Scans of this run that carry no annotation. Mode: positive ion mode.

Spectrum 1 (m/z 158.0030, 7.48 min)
main peaks, above 15% of base peak at m/z 97.0082 106.9924 125.0028.
other peaks, below 15% at m/z 68.9061 78.9977 95.0861 120.0238 130.0080 148.0187.

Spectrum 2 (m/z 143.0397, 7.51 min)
main peaks, above 15% of base peak at m/z 97.0081 120.0239.
other peaks, below 15% at m/z 53.9860 72.9971 97.0648 105.0934.

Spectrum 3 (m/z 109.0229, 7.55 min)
main peaks, above 15% of base peak at m/z 67.0550 72.9380 81.0705 87.0045 89.9168 90.9483.

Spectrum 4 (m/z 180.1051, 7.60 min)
main peaks, above 15% of base peak at m/z 56.9656 60.0815 96.9958 180.1048.
other peaks, below 15% at m/z 60.0160 97.9917 111.9687 113.9641 116.9722 139.9881 140.0944 164.2115.

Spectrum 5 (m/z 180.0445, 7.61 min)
main peaks, above 15% of base peak at m/z 56.9656 60.0815 96.9957.
other peaks, below 15% at m/z 97.9917 106.1083 113.9638 139.1109 139.9877 167.7955.

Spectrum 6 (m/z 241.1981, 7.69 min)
main peaks, above 15% of base peak at m/z 75.0267 93.0372 116.0529 241.1983.
other peaks, below 15% at m/z 57.0706 148.9774 191.0109 200.0295 200.2006.

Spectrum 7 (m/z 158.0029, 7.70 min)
main peaks, above 15% of base peak at m/z 97.0082 106.9924 125.0028 148.0183.
other peaks, below 15% at m/z 55.9353 60.9875 68.9049 78.9978 102.0917 120.0240 130.0082 158.0032.

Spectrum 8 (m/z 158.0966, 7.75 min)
main peaks, above 15% of base peak at m/z 97.0081 106.9924 125.0027 158.0965.
other peaks, below 15% at m/z 55.9352 58.0661 72.0450 78.9978 117.9595 120.0238 130.0080 141.0181 143.0398 148.0187.

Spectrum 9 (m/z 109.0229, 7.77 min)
main peaks, above 15% of base peak at m/z 65.9679 67.0548 68.0502 81.0705.

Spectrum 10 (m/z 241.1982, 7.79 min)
main peaks, above 15% of base peak at m/z 75.0268 93.0372 116.0531 241.1973.
other peaks, below 15% at m/z 55.0550 57.0706 83.0860 95.0861 111.8581 149.9376 200.2023.

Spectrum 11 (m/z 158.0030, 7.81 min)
main peaks, above 15% of base peak at m/z 97.0081 106.9924 125.0027 148.0185.
other peaks, below 15% at m/z 53.0393 55.9353 68.9058 78.9978 120.0245 130.0080 141.0181 158.0028.

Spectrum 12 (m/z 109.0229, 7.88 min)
main peaks, above 15% of base peak at m/z 67.0548 68.0503 70.9425 72.9375 81.0068 81.0700 86.0071.

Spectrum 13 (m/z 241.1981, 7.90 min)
main peaks, above 15% of base peak at m/z 75.0266 93.0372 116.0530 241.1982.
other peaks, below 15% at m/z 55.0553 57.0707 67.0551 77.0425 111.8540 128.9361 154.1589 200.2012.

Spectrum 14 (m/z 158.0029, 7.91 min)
main peaks, above 15% of base peak at m/z 97.0081 106.9923 125.0027 130.0082 148.0185.
other peaks, below 15% at m/z 53.0393 55.9351 60.9873 68.9065 78.9976 95.0860 120.0240 141.0184.

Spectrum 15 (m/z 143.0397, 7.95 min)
main peaks, above 15% of base peak at m/z 97.0080 102.0134 120.0235.
other peaks, below 15% at m/z 51.9197.

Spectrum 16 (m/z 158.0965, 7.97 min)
main peaks, above 15% of base peak at m/z 97.0081 106.9923 125.0026 158.0964.
other peaks, below 15% at m/z 53.0393 55.9352 57.0708 60.9871 78.9977 95.0860 102.0917 120.0239 130.0079 141.0181 148.0184.

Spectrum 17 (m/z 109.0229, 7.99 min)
main peaks, above 15% of base peak at m/z 67.0550 68.0504 70.9423 70.9493 72.9377 81.0703 90.8917.

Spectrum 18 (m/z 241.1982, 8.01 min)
main peaks, above 15% of base peak at m/z 75.0267 93.0372 241.1977.
other peaks, below 15% at m/z 55.0551 57.0706 67.0550 111.0171 116.0528 200.2009.

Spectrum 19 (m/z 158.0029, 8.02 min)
main peaks, above 15% of base peak at m/z 97.0081 106.9924 125.0027 148.0185.
other peaks, below 15% at m/z 55.9353 68.9053 78.9977 95.0860 120.0238 130.0078 158.0028.

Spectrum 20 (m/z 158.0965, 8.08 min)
main peaks, above 15% of base peak at m/z 97.0081 106.9923 125.0027 158.0965.
other peaks, below 15% at m/z 55.9352 68.9495 78.9977 95.0859 102.0911 117.9596 120.0239 128.9507 130.0081 141.0183 148.0184.

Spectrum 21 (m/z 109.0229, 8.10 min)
main peaks, above 15% of base peak at m/z 67.0550 67.9230 87.0049 106.9343.

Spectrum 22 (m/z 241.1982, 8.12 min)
main peaks, above 15% of base peak at m/z 75.0268 93.0371 116.0532 241.1972.
other peaks, below 15% at m/z 55.0553 200.2008.

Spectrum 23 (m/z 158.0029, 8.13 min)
main peaks, above 15% of base peak at m/z 97.0081 106.9923 125.0027 148.0184.
other peaks, below 15% at m/z 55.9352 57.0705 68.9072 78.9977 102.0915 120.0240 130.0081 141.0181 143.0737 158.0028.

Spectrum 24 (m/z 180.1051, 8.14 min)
main peaks, above 15% of base peak at m/z 56.9656 60.0816 96.9955 180.1049.
other peaks, below 15% at m/z 66.0884 70.9424 72.9377 97.9917 116.9723 119.1584 139.9874.

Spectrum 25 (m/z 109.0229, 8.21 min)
main peaks, above 15% of base peak at m/z 67.0549 67.9205 67.9244 68.0504 72.9380 85.0222 87.0045.

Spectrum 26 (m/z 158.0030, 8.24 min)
main peaks, above 15% of base peak at m/z 78.9976 97.0081 106.9923 125.0027 148.0187.
other peaks, below 15% at m/z 55.9351 95.0862 102.0916 117.9602 120.0236 130.0082 141.0184 158.0037.

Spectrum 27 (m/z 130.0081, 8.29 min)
main peaks, above 15% of base peak at m/z 84.0449 97.0082 120.0241.
other peaks, below 15% at m/z 67.9354 78.9978 102.0135 103.1170 106.9939 122.8570.

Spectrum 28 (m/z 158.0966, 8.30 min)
main peaks, above 15% of base peak at m/z 97.0081 106.9923 125.0028 158.0965.
other peaks, below 15% at m/z 55.9353 68.9501 72.0450 78.9977 95.0866 120.0237 130.0081 141.0180 148.0187.

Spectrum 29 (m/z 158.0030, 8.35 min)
main peaks, above 15% of base peak at m/z 97.0081 106.9923 125.0027 148.0183.
other peaks, below 15% at m/z 55.9353 57.0704 68.9051 78.9977 95.0858 102.0917 114.9473 120.0233 130.0079 141.0182 158.0032.

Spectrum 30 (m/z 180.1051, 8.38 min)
main peaks, above 15% of base peak at m/z 56.9656 60.0816 96.9956 180.1049.
other peaks, below 15% at m/z 97.9920 116.0022 116.9723 131.9742 139.9882 158.1573.

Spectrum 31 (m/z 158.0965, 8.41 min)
main peaks, above 15% of base peak at m/z 97.0081 106.9924 125.0026 158.0965.
other peaks, below 15% at m/z 55.9352 72.0450 78.9977 95.0860 117.9596 120.0235 130.0082 141.0182 148.0187.

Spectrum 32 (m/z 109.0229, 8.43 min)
main peaks, above 15% of base peak at m/z 67.0549 67.9213 68.0500 72.9378 81.0704.

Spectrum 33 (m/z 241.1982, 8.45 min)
main peaks, above 15% of base peak at m/z 75.0268 93.0372 116.0527 241.1975.
other peaks, below 15% at m/z 55.0551 62.9906 67.0548 78.0800 81.0706 95.0858 200.2008.

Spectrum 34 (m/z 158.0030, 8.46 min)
main peaks, above 15% of base peak at m/z 97.0081 106.9923 125.0028 148.0183.
other peaks, below 15% at m/z 55.9351 68.9045 78.9975 120.0237 130.0084 141.0182 158.0035.

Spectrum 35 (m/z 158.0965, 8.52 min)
main peaks, above 15% of base peak at m/z 97.0081 106.9923 125.0027 158.0965.
other peaks, below 15% at m/z 53.0394 55.9352 68.9486 72.0452 78.9976 102.0913 117.9601 120.0238 130.0077 141.0181 148.0187.

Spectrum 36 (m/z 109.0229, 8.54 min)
main peaks, above 15% of base peak at m/z 67.0550 67.9222 68.0501 70.9425 81.0705.

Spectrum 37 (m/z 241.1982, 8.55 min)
main peaks, above 15% of base peak at m/z 75.0268 93.0372 116.0529 241.1976.
other peaks, below 15% at m/z 55.0551 81.0703 86.9471 90.8892 102.8948 115.0574 176.9598 200.2010.

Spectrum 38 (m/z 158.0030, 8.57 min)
main peaks, above 15% of base peak at m/z 97.0081 106.9923 125.0027 148.0185.
other peaks, below 15% at m/z 55.9351 68.9060 78.9977 95.0864 102.0138 120.0237 130.0079 141.0180 158.0029.

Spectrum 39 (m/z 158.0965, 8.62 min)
main peaks, above 15% of base peak at m/z 97.0081 106.9923 125.0027 158.0965.
other peaks, below 15% at m/z 53.0394 55.9351 78.9976 117.9596 120.0235 130.0081 141.0179 148.0184.

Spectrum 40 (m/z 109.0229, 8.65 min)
main peaks, above 15% of base peak at m/z 67.0549 67.9205 67.9242 68.0503 72.9377 87.0046.

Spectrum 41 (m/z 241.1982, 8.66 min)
main peaks, above 15% of base peak at m/z 75.0268 93.0372 116.0528 241.1983.
other peaks, below 15% at m/z 55.0550 69.0709 115.0576 179.1154 200.2005.

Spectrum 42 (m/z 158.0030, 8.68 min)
main peaks, above 15% of base peak at m/z 97.0081 106.9924 125.0027 148.0186.
other peaks, below 15% at m/z 55.9353 68.9072 78.9977 120.0239 130.0081 141.0181 158.0026.

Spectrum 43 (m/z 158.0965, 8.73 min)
main peaks, above 15% of base peak at m/z 97.0081 106.9924 125.0027 158.0965.
other peaks, below 15% at m/z 55.9352 72.0448 78.9976 86.0896 120.0240 130.0081 141.0184 146.9608 148.0185.

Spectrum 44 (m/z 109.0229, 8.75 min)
main peaks, above 15% of base peak at m/z 67.0549 68.0502 72.9379 87.0046 90.9486 93.9937.

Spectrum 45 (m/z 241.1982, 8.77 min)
main peaks, above 15% of base peak at m/z 75.0267 93.0372 116.0530 241.1983.
other peaks, below 15% at m/z 55.0550 59.0344 115.0579 134.0318 148.9779 200.2020.

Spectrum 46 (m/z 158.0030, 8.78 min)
main peaks, above 15% of base peak at m/z 97.0081 106.9923 125.0027 148.0186.
other peaks, below 15% at m/z 55.9353 78.9977 102.0919 120.0238 130.0081 141.0178 158.0031.

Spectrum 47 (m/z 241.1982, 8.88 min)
main peaks, above 15% of base peak at m/z 75.0268 93.0372 116.0530 241.1984.
other peaks, below 15% at m/z 55.0550 57.0707 96.0745 115.0574 200.2013.

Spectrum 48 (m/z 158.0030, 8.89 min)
main peaks, above 15% of base peak at m/z 97.0081 106.9923 125.0027 148.0183.
other peaks, below 15% at m/z 55.9351 78.9976 117.9600 120.0242 130.0079 158.0034.

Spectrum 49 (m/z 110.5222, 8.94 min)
main peaks, above 15% of base peak at m/z 68.6124 70.4687 70.5393 72.9380.

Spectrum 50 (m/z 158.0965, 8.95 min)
main peaks, above 15% of base peak at m/z 97.0081 106.9923 125.0027 158.0965.
other peaks, below 15% at m/z 55.9352 69.0314 78.9705 78.9975 102.0919 117.9595 120.0242 130.0081 141.0181 148.0182.

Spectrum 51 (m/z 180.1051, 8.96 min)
main peaks, above 15% of base peak at m/z 56.9656 60.0816 96.9957 180.1051.
other peaks, below 15% at m/z 57.9356 70.9424 113.9640 116.9722 139.1087 139.9885 148.9907.

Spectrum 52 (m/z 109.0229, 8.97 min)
main peaks, above 15% of base peak at m/z 67.0551 67.9225 68.0502 70.9426 72.9379 78.0790 87.0044 90.9482.

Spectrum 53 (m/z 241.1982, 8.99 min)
main peaks, above 15% of base peak at m/z 75.0267 93.0371 116.0528 241.1983.
other peaks, below 15% at m/z 55.0550 57.0706 67.0550 69.0707 81.0707 83.0858 84.0110 95.0860 115.0576 148.9768 176.9594 200.2011.

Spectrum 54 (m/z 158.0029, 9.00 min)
main peaks, above 15% of base peak at m/z 97.0081 106.9923 125.0027 148.0185.
other peaks, below 15% at m/z 55.9353 57.0705 78.9977 95.0497 120.0237 130.0080 141.0188 158.0029.

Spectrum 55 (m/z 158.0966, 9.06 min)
main peaks, above 15% of base peak at m/z 97.0081 106.9923 125.0027 158.0965.
other peaks, below 15% at m/z 55.9352 78.9977 95.0499 120.0240 130.0080 141.0181 148.0186.

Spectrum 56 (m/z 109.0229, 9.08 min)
main peaks, above 15% of base peak at m/z 67.0549 68.0503 71.9417 72.9378 74.0171 87.0046 90.9485 97.1211.

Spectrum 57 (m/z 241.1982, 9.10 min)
main peaks, above 15% of base peak at m/z 75.0268 93.0372 116.0531 241.1979.
other peaks, below 15% at m/z 55.0551 57.0707 67.0550 115.0577 119.9094 207.9561.

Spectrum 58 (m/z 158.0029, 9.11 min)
main peaks, above 15% of base peak at m/z 97.0081 106.9924 125.0027 130.0081 148.0185.
other peaks, below 15% at m/z 53.0394 55.9351 60.0874 78.9978 120.0240 135.9688 158.0034.

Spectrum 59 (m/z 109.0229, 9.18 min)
main peaks, above 15% of base peak at m/z 67.0550 67.9219 68.0501 70.9423 72.9377 81.0704 86.0070 87.0048.

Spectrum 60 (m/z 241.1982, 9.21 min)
main peaks, above 15% of base peak at m/z 75.0267 93.0372 116.0528 241.1979.
other peaks, below 15% at m/z 55.0554 57.0705 67.0550 81.0704 83.0856 115.0580 130.9110 185.0363 200.2007.

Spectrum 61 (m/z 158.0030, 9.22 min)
main peaks, above 15% of base peak at m/z 97.0081 106.9922 125.0027 148.0186.
other peaks, below 15% at m/z 55.9352 78.9977 102.0921 120.0241 122.1284 130.0078 141.0179 158.0032.

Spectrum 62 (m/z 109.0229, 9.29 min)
main peaks, above 15% of base peak at m/z 67.0548 67.9214 67.9252 68.0503 72.9378 81.0707.

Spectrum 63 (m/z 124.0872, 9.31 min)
main peaks, above 15% of base peak at m/z 124.0871.
other peaks, below 15% at m/z 96.0454 111.0157.

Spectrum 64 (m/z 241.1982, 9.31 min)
main peaks, above 15% of base peak at m/z 75.0268 93.0372 116.0529 241.1977.
other peaks, below 15% at m/z 57.0708 62.9906 67.0551 97.9141 115.0579 150.1851 200.2012 223.1149.

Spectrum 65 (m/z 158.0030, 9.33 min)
main peaks, above 15% of base peak at m/z 97.0081 106.9923 125.0027 148.0186.
other peaks, below 15% at m/z 53.0392 55.9351 58.0660 78.9975 95.0861 120.0237 130.0079 141.0181 158.0034.

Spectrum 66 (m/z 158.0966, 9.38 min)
main peaks, above 15% of base peak at m/z 97.0081 106.9923 125.0027 158.0965.
other peaks, below 15% at m/z 55.9352 72.0452 76.9335 78.9977 95.0491 112.1133 115.0185 117.9601 120.0239 130.0079 141.0188 148.0186.

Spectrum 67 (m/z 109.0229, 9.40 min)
main peaks, above 15% of base peak at m/z 67.0549 67.9246 72.9376 87.0046 90.9481.

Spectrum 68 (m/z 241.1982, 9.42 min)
main peaks, above 15% of base peak at m/z 75.0268 93.0372 116.0529 241.1978.
other peaks, below 15% at m/z 57.0708 67.0726 69.0705 81.0707 115.0579 200.2007.

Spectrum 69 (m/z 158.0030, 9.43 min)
main peaks, above 15% of base peak at m/z 78.9977 97.0081 106.9923 125.0027 148.0185.
other peaks, below 15% at m/z 55.9351 65.9618 99.8808 102.0134 113.0234 117.9597 120.0238 128.9508 130.0084 141.0179 158.0021.

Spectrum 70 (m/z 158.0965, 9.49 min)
main peaks, above 15% of base peak at m/z 97.0081 106.9923 125.0026 158.0964.
other peaks, below 15% at m/z 55.9351 58.0661 68.9031 78.9977 95.0494 95.0863 100.0116 102.0915 117.1547 117.9597 120.0237 130.0081 141.0183 148.0185.

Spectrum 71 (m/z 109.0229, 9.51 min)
main peaks, above 15% of base peak at m/z 55.9352 67.0550 67.9228 68.0503 72.9379 81.0704 87.0046 90.9478.

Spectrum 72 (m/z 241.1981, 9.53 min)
main peaks, above 15% of base peak at m/z 75.0267 93.0371 116.0528 241.1980.
other peaks, below 15% at m/z 51.0143 61.0114 67.0552 69.0706 81.0706 95.0863 111.0477 115.0577 117.1432 176.9589 200.2003 219.7720 233.7669 234.8489.

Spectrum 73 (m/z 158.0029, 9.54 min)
main peaks, above 15% of base peak at m/z 97.0081 106.9923 125.0027 148.0183.
other peaks, below 15% at m/z 55.9352 65.0139 78.9979 120.0238 130.0076 141.0177 158.0027.

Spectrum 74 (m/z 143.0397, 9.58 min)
main peaks, above 15% of base peak at m/z 97.0081 113.9615 119.8967 120.0236.

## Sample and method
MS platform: Q Exactive
Preparation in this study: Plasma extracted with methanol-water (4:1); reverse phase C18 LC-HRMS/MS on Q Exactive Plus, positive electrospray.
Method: C18 positive, Q Exactive Plus
Run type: pooled QC
Title: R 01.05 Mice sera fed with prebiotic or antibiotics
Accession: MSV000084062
